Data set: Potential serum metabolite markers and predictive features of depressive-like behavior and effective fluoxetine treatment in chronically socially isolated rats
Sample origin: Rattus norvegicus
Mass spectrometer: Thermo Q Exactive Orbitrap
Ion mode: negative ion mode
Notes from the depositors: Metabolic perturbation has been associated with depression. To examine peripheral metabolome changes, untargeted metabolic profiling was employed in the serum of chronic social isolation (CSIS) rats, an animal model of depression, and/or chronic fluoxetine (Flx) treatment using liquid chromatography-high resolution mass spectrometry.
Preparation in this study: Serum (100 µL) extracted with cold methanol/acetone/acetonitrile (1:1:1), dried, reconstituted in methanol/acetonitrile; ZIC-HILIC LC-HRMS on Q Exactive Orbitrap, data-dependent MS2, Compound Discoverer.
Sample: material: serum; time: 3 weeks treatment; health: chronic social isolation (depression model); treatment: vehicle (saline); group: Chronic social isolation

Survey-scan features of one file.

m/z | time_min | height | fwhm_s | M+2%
113.0258 | 8.58 | 3.5e5 | 43 | -
285.0826 | 8.58 | 2.8e5 | 23 | -
248.1140 | 8.58 | 2.3e5 | 13 | -
144.1041 | 8.58 | 2.1e5 | 13 | -
188.0936 | 8.58 | 1.6e5 | 13 | -
293.1757 | 8.58 | 1.4e5 | 43 | -
131.0362 | 8.58 | 1.1e5 | 43 | -
267.0722 | 8.58 | 9.3e4 | 10 | -
133.0519 | 8.58 | 9.1e4 | 26 | -
858.5511 | 8.58 | 6.9e4 | 16 | -
299.0981 | 8.58 | 6.2e4 | 20 | -
874.5458 | 8.58 | 6.2e4 | 16 | -
145.0518 | 8.58 | 6.2e4 | 106 | -
172.0261 | 8.58 | 3.3e4 | 16 | -
135.0357 | 8.58 | 3.0e4 | 23 | -
95.0147 | 8.58 | 2.4e4 | 16 | -
262.1293 | 8.58 | 2.4e4 | 30 | -
191.0569 | 8.58 | 2.4e4 | 23 | -
120.0137 | 8.58 | 1.9e4 | 50 | -
179.0653 | 8.58 | 1.8e4 | 23 | -
128.9343 | 8.63 | 2.8e5 | 40 | -
140.0114 | 8.63 | 2.5e5 | 10 | -
133.0155 | 8.63 | 2.4e5 | 23 | -
117.0206 | 8.63 | 2.0e5 | 16 | -
184.0986 | 8.63 | 1.9e5 | 13 | -
131.0919 | 8.63 | 1.7e5 | 13 | -
116.9299 | 8.63 | 1.6e5 | 30 | -
245.0434 | 8.63 | 1.4e5 | 10 | -
137.1057 | 8.63 | 1.4e5 | 13 | -
144.0466 | 8.63 | 1.2e5 | 13 | -
275.0539 | 8.63 | 1.1e5 | 13 | -
223.0400 | 8.63 | 7.3e4 | 10 | -
161.0102 | 8.63 | 6.6e4 | 36 | -
122.0261 | 8.63 | 6.4e4 | 40 | -
272.0625 | 8.63 | 5.7e4 | 10 | -
187.9427 | 8.63 | 5.4e4 | 20 | -
120.9025 | 8.63 | 5.4e4 | 36 | -
144.0313 | 8.63 | 4.8e4 | 23 | -
116.0366 | 8.63 | 4.7e4 | 23 | -
433.2361 | 8.63 | 4.5e4 | 23 | -
